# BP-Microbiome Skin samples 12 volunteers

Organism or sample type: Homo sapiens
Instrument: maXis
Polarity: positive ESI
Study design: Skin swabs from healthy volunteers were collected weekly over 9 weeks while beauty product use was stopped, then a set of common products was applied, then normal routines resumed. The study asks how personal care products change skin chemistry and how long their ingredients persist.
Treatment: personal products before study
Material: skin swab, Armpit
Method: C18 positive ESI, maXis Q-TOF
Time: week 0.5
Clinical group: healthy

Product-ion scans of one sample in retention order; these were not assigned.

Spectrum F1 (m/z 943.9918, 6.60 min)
449.360,10000|943.986,9561|126.051,6401|721.382,6055|180.072,5703|511.095,5439
368.853,5352|221.141,5264|457.774,5264|471.238,5176|449.206,4912|324.331,4736
782.661,4561|400.271,4385|813.435,4385|577.307,4299|128.954,4124|320.971,4124
507.457,4124|660.427,4036|165.126,3860|278.884,3860

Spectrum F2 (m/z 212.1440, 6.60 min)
212.140,10000|195.138,2661|194.835,1888|109.050,1760|149.063,1503|170.098,558

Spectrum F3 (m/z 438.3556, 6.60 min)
438.361,10000|320.248,4541|249.266,3865|367.670,3621|265.270,3496|109.102,3130
375.222,3130|323.340,3005|85.027,2883|204.179,2883|300.091,2822|381.164,2700
209.112,2639|301.136,2639|323.261,2639|379.276,2639|324.338,2393|250.938,2332
372.216,2147|419.317,2086|410.844,1963|284.003,1902

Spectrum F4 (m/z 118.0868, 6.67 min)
118.085,10000|102.818,1615

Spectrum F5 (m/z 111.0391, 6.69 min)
105.013,10000|88.024,8311|99.010,8311|108.913,7920|111.040,7793|87.002,7271
97.026,6621

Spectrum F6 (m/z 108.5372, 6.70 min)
96.011,10000|94.971,6035|97.028,4133|90.946,3801|95.033,1405|100.121,992

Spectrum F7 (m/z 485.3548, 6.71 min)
476.839,10000|89.061,7354|485.355,6177|135.008,6030|109.032,5811|195.129,5664
221.138,5366|301.272,5000|111.069,4780|107.068,4485|395.224,4485|313.757,4412
384.228,4192|385.176,4119|481.258,4119|133.087,4043|364.304,4043|177.113,3970
439.159,3970|199.090,3896|305.172,3896|444.123,3823

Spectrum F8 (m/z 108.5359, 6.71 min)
90.948,10000|98.012,7144|97.026,6704|96.009,5605|88.020,5386|77.994,4944
86.999,3406|98.971,1868

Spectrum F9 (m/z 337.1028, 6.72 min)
337.103,10000|278.098,6182|335.077,4961|151.106,4426|335.191,3894|258.870,3816
155.121,3511|307.161,2900|220.169,2595

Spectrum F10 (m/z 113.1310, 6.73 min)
86.927,10000|96.942,4822

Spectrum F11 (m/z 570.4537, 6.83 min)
570.459,10000|89.055,3665|133.088,3367|511.397,3169|334.287,3118|410.272,3069
495.925,2971|509.304,2722|155.098,2673|391.762,2625|287.077,2476|328.220,2426
568.296,2426|454.891,2377|177.110,2278|526.937,2228|516.160,2178|527.357,2178
283.183,2079|212.141,1980|554.448,1980|553.432,1881

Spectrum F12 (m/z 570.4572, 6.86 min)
570.458,10000|453.984,7881|219.141,7178|308.267,7178|124.097,6353|392.191,6353
554.444,6353|520.781,6118|117.056,6001|133.084,6001|428.938,6001|533.281,6001
553.431,6001|221.135,5767|349.973,5767|339.238,5649|488.792,5649|85.096,5527
330.974,5293|537.296,5293|533.249,5176|549.833,5176

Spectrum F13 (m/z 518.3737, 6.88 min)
518.379,10000|507.498,4637|436.140,2529|187.146,2490|188.153,2490|494.969,2223
123.942,2107|317.207,2031|419.089,2031|244.907,1992|387.908,1992|361.835,1801
129.049,1762|374.321,1686|507.923,1532|516.133,1532|516.481,1532|474.240,1494
261.101,1456|133.082,1418|275.977,1418|441.350,1380

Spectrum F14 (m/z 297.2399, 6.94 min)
297.238,10000|132.889,3533|125.138,3413|253.255,3113|98.073,2634|187.148,2395
161.019,1497|274.170,839

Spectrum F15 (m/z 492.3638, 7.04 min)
483.850,10000|484.344,8257|392.753,7080|492.369,5732|395.230,5225|265.164,5112
156.100,4382|89.061,4270|199.123,4214|133.082,3933|322.251,3708|486.326,3596
373.218,3484|97.105,3428|177.117,3428|430.826,3428|120.988,3372|394.257,3315
267.188,3259|298.757,3259|384.735,3259|113.134,3203

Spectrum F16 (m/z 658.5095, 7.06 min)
658.502,10000|641.486,4353|636.023,3379|217.147,3286|597.173,2917|459.362,2732
122.062,2593|323.190,2593|459.324,2546|642.491,2546|177.107,2454|140.069,2314
454.336,2314|583.668,2268|540.259,2177|423.729,2130|571.195,2130|89.062,2084
170.997,2084|423.316,2037|457.328,2037|188.140,1991

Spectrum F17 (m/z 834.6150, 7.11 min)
834.613,10000|133.089,4912|177.110,4219|283.263,4219|492.707,3989|217.051,3872
727.304,3872|173.080,3816|217.106,3816|754.188,3296|613.405,3064|635.406,3064
193.044,2947|157.080,2832|517.705,2832|294.146,2773|372.224,2773|778.944,2773
817.101,2773|178.111,2717|291.174,2659|764.855,2659

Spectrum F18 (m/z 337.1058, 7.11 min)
119.088,10000|182.121,10000|111.117,9073|297.171,8458|335.298,7687|303.147,6921
264.950,6457|334.000,5998|291.846,5383|310.904,4920|297.110,4612|318.830,3690

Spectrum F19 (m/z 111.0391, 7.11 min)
88.022,10000|79.014,8203|99.014,7690|87.001,7310

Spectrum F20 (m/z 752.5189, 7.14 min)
752.520,10000|148.001,2090|243.152,2061|89.059,1893|529.948,1864|124.079,1807
269.721,1807|373.933,1779|197.025,1751|556.181,1639|373.245,1609|692.152,1581
136.080,1553|498.109,1497|133.086,1412|311.291,1412|115.111,1327|538.665,1327
312.301,1299|584.335,1271|712.943,1271|226.955,1243

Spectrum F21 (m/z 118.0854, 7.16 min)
118.086,10000|98.905,663

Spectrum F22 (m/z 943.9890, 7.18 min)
943.990,10000|941.189,7363|844.132,5454|353.287,5273|140.069,5181|801.442,5093
931.577,5093|894.974,5000|814.524,4819|471.279,4727|606.885,4727|921.405,4636
469.279,4546|216.919,4456|907.417,4363|311.248,4272|474.326,4272|217.024,4092
560.301,4092|873.857,4092|398.984,3909|603.349,3909

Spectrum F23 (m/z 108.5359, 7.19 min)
98.510,10000|89.515,5806|96.003,5161|98.550,4194|98.775,806

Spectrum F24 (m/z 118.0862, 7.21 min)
118.087,10000|102.054,2842

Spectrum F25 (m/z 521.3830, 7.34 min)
512.866,10000|414.764,8394|513.372,6431|133.086,5073|515.849,5073|283.729,4121
443.306,3669|141.168,3618|308.232,3618|89.079,3567|503.363,3418|124.084,3367
406.744,3367|232.133,3315|166.062,3215|211.091,3167|194.938,3115|155.098,3066
254.145,3066|355.255,3015|391.361,3015|90.975,2964

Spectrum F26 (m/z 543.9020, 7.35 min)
185.149,10000|95.014,9077|511.738,8945|352.753,8813|504.336,8291|146.092,8159
535.376,8159|537.863,7896|183.016,7764|382.267,7368|475.830,7368|541.350,7368
401.099,6973|133.086,6841|228.996,6841|331.234,6841|541.442,6709|501.140,6577
542.354,6313|468.349,6187|226.880,5659|419.871,5659

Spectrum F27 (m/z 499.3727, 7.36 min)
490.859,10000|493.335,9497|133.085,8491|406.424,7480|177.115,7412|491.856,7192
226.954,6548|265.165,6333|175.097,6260|285.269,6045|254.161,5898|393.815,5684
284.178,5469|390.233,5181|227.948,4963|395.734,4819|433.375,4819|242.195,4749
362.217,4749|102.066,4604|432.271,4604|462.393,4531

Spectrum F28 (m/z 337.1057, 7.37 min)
267.162,10000|234.151,9545|89.062,8485|247.242,7879|297.031,7727|327.291,7424
227.036,6515|252.967,5303|333.372,4394|335.270,4091|333.303,2879

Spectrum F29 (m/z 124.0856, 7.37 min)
124.087,10000|83.109,2903|96.905,2769

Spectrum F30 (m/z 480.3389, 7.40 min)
471.826,10000|216.937,6787|335.164,5962|83.087,5781|133.086,5781|99.119,5688
221.141,5322|89.057,5137|232.133,5137|471.322,5137|93.067,5044|140.065,4954
177.115,4863|371.231,4771|373.706,4771|439.780,4771|455.829,4771|373.216,4678
309.196,4587|350.765,4587|226.111,4404|267.178,4404

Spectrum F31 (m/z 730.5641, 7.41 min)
730.567,10000|173.172,4976|215.142,4497|133.084,4451|115.112,4353|682.261,3301
390.814,2917|615.433,2917|702.109,2917|227.198,2776|380.741,2776|565.385,2776
327.234,2727|117.092,2537|135.121,2440|728.498,2440|536.928,2393|99.079,2345
173.156,2345|607.757,2345|168.038,2249|175.129,2249

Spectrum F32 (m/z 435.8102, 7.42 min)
80.950,10000|329.186,8979|276.152,8750|210.122,7729|329.705,7388|425.302,7388
199.121,7271|244.866,7271|89.057,7158|166.091,7158|427.289,7046|327.705,6704
221.138,6479|318.710,6479|217.102,6362|97.103,6250|175.951,6138|428.302,6138
429.832,6138|219.120,6021|125.973,5908|131.069,5908

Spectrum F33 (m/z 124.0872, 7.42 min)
124.090,10000|99.529,4050|105.936,3374|101.524,2883|105.954,2761

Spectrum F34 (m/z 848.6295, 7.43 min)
848.633,10000|133.082,3523|452.105,2448|164.101,2268|807.995,2150|177.113,1881
265.164,1881|140.072,1761|161.115,1671|197.254,1671|846.392,1613|716.654,1522
103.075,1493|329.305,1493|646.498,1493|89.070,1462|197.226,1462|545.734,1462
607.370,1462|131.071,1433|308.015,1433|132.987,1403

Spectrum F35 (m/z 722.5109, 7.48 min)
722.513,10000|133.085,1219|360.890,953|178.096,941|391.034,893|719.556,845
87.046,808|144.076,772|227.851,772|276.165,760|623.575,736|124.082,724
694.183,724|177.110,700|221.114,700|311.297,700|413.779,700|135.096,688
335.080,676|387.258,676|185.082,663|127.145,651

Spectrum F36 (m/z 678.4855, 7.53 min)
678.483,10000|133.081,6885|188.104,6454|428.720,6454|177.113,6236|465.355,6236
657.498,6133|298.166,6024|676.365,5915|184.077,5270|337.271,5270|276.906,5055
308.829,5055|227.199,4948|637.437,4948|244.854,4839|291.839,4839|495.040,4839
247.214,4733|311.305,4733|435.322,4624|160.119,4518

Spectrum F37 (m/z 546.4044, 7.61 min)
546.404,10000|124.077,2057|498.598,1964|144.000,1870|337.110,1745|544.365,1745
134.999,1714|136.100,1652|133.091,1527|525.371,1340|295.208,1308|344.011,1277
463.804,1277|499.921,1246|526.444,1246|328.205,1153|467.425,1122|544.295,1122
483.349,1091|489.355,935|536.398,935|349.159,904

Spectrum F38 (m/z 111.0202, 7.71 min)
100.016,10000|96.009,4724|87.001,4253

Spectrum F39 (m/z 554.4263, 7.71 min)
554.427,10000|509.393,2742|337.121,2087|165.121,2025|215.119,1744|448.818,1714
535.381,1682|380.803,1652|335.768,1620|427.761,1620|205.109,1558|458.825,1558
412.235,1526|133.086,1464|324.148,1433|141.168,1401|304.908,1401|465.385,1371
512.989,1371|348.824,1339|113.136,1277|420.902,1277

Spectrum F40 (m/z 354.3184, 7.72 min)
313.292,10000|331.024,6167|147.079,4500|350.315,4417|213.153,4333|286.841,4167
288.861,3999|316.792,3750|295.091,3333|333.245,3333|338.341,3333|226.946,3000
331.301,3000|332.298,3000|341.317,2834|247.251,2666|99.060,2333|330.890,2167
346.297,2167

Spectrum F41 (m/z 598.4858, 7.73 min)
598.478,10000|581.450,7349|370.871,5908|319.055,4773|127.152,4622|257.193,4622
89.062,4243|262.812,4092|234.997,3940|484.245,3940|578.272,3940|262.999,3865
545.253,3865|327.216,3789|579.319,3789|579.917,3789|283.109,3711|140.069,3560
177.110,3333|582.472,3333|312.308,3257|371.158,3257

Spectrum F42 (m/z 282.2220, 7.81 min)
282.222,10000|134.092,2749|184.890,2020|225.188,1125|199.129,1083|210.128,1063
224.143,1063|190.108,1042|209.874,1000|198.865,854|153.124,771|213.882,709
180.801,125

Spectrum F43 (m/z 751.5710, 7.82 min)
751.570,10000|215.069,9722|420.894,9722|116.116,9443|426.816,9443|101.094,8886
115.116,8330|269.101,8330|359.264,8193|422.363,8193|443.829,8193|479.257,8193
177.110,8057|175.137,7915|269.718,7915|298.736,7915|369.261,7778|134.092,7636
348.731,7500|102.070,7222|449.804,7222|269.744,7080

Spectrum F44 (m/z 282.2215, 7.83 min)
282.221,10000|210.035,2222|80.950,2186|210.133,2079|168.041,1864|169.039,1792
211.128,1542|220.086,1290|245.217,645

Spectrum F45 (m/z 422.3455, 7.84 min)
377.329,10000|395.243,5820|405.356,5747|140.069,5225|420.196,5151|107.072,4851
195.122,4702|232.181,4702|151.098,4104|223.104,4031|216.927,3806|406.347,3730
262.928,3508|388.839,3359|185.133,3208|177.115,2986|379.313,2761|299.296,2686
377.365,2612|378.327,2612|305.943,2537|233.066,2388

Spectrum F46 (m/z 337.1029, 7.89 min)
337.102,10000|311.918,3284|314.228,3284|294.832,3081|335.171,2474|125.031,2424
275.264,2424|319.178,2424|113.098,2374|303.233,2070|151.062,1666|322.289,1515
237.129,404

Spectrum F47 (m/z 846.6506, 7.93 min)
846.648,10000|175.130,4338|113.056,3977|115.111,3916|825.476,3855|132.074,3735
311.291,3555|338.802,3555|798.047,3494|159.115,3433|177.115,3433|657.386,3313
247.192,3132|227.192,3013|257.241,2952|593.540,2952|801.718,2771|808.006,2710
809.273,2710|844.842,2590|226.952,2529|507.278,2529

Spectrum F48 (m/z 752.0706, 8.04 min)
115.110,10000|173.157,9043|215.163,8384|267.151,6177|336.785,5664|272.700,5146
746.026,5073|704.502,4927|752.069,4927|175.132,4854|745.543,4854|223.132,4780
301.220,4707|117.091,4558|107.963,4412|99.079,4338|101.093,4338|391.179,4192
712.003,4192|749.483,4192|174.156,4119|369.161,4043

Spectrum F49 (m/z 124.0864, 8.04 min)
124.087,10000|124.035,2622

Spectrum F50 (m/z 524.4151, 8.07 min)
524.411,10000|252.878,9064|190.094,8254|180.083,8021|311.949,8021|133.090,7673
388.859,7673|507.381,7673|506.400,7439|239.160,7325|316.792,7091|258.921,6977
89.060,6857|285.284,6743|254.157,6509|296.284,6509|265.163,6395|377.207,6395
522.606,6395|193.113,6275|136.079,6161|520.953,6161

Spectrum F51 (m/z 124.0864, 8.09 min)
124.085,10000|123.094,5752|124.104,4956|124.038,4868|123.043,4514

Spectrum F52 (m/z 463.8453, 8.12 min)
214.156,10000|115.110,9390|455.854,6001|85.104,5737|185.137,5654|233.166,5654
117.092,5566|173.152,5220|267.096,5044|141.161,4956|449.463,4871|101.056,4783
216.135,4783|258.821,4695|350.787,4521|239.148,4434|347.274,4348|202.863,4260
312.761,4260|125.131,4175|243.173,3999|231.188,3914

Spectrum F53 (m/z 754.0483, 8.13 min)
115.112,10000|117.089,9111|752.070,7397|754.042,7397|173.153,7124|158.141,5615
751.557,5547|269.714,5479|744.050,5273|232.202,4863|231.197,4727|261.216,4727
202.105,4590|501.424,4590|752.288,4521|368.264,4453|216.924,4314|291.215,4314
251.142,4246|279.877,4246|293.866,4246|737.506,4177

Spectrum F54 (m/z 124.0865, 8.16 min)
124.086,10000|106.063,2385

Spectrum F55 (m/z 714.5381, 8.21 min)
714.536,10000|147.111,2886|89.064,2610|248.983,2411|140.072,2292|465.257,2213
337.099,2134|564.629,2015|133.084,1937|228.894,1937|597.426,1897|200.861,1858
695.687,1818|313.081,1779|173.083,1699|235.162,1699|196.069,1660|206.110,1660
212.883,1660|468.702,1660|560.809,1660|595.445,1621

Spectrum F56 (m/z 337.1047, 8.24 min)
337.106,10000|227.186,5220|131.965,4639|320.287,3984|151.936,3840|259.074,3550
309.997,3479|184.890,2898|185.889,2754

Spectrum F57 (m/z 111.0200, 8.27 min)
103.863,10000|88.022,9624|89.000,7876|88.002,7749|111.019,7500|109.017,4250

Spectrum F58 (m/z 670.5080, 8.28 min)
226.953,10000|205.115,5483|132.992,5112|89.058,5039|443.243,4888|626.826,4666
534.668,4519|447.354,3999|668.961,3926|418.910,3853|416.720,3777|324.839,3704
668.529,3704|281.863,3555|313.215,3555|467.743,3408|338.802,3333|596.717,3333
161.084,3259|523.024,3259|608.394,3186|653.599,3186

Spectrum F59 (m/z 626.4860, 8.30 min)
626.492,10000|113.136,5737|161.084,5586|418.325,5439|343.348,5366|89.059,5146
581.456,4631|133.996,4558|572.298,4485|365.147,4043|140.072,3970|387.235,3970
177.110,3750|226.948,3750|227.243,3677|511.370,3604|609.488,3604|217.098,3530
241.039,3530|308.885,3530|133.082,3457|184.893,3457

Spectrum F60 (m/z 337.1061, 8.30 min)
337.106,10000|216.919,4336|298.314,4160|335.219,4160|269.138,3274|236.885,3008
167.946,2832|319.790,1239

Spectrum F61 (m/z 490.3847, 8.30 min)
173.156,10000|214.155,9248|115.112,7593|255.163,6016|81.031,5488|76.073,5415
184.217,5112|80.950,4963|175.134,4661|328.263,4587|185.133,4512|389.256,4436
116.116,4360|473.799,4360|488.278,4360|328.299,4285|482.373,4285|184.894,4136
272.707,4136|215.157,4060|117.088,3909|117.952,3760

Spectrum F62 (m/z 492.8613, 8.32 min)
115.114,10000|242.845,8105|243.177,7500|173.155,7422|174.155,7119|186.051,5908
290.733,5757|101.098,5454|185.131,5454|215.169,5381|78.059,5151|191.165,5078
272.195,5000|214.155,4773|486.352,4773|125.096,4697|384.454,4697|116.114,4470
298.740,4470|484.359,4470|89.055,4092|117.093,3940

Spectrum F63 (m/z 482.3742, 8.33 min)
117.090,10000|173.153,10000|115.112,6362|118.095,6045|175.133,4011|214.155,3904
185.131,3743|257.027,3530|307.301,3477|392.813,3477|301.716,3208|156.873,3154
178.143,3101|249.206,2996|344.867,2942|480.556,2942|174.144,2834|233.182,2834
242.845,2834|261.075,2727|184.887,2620|232.193,2620
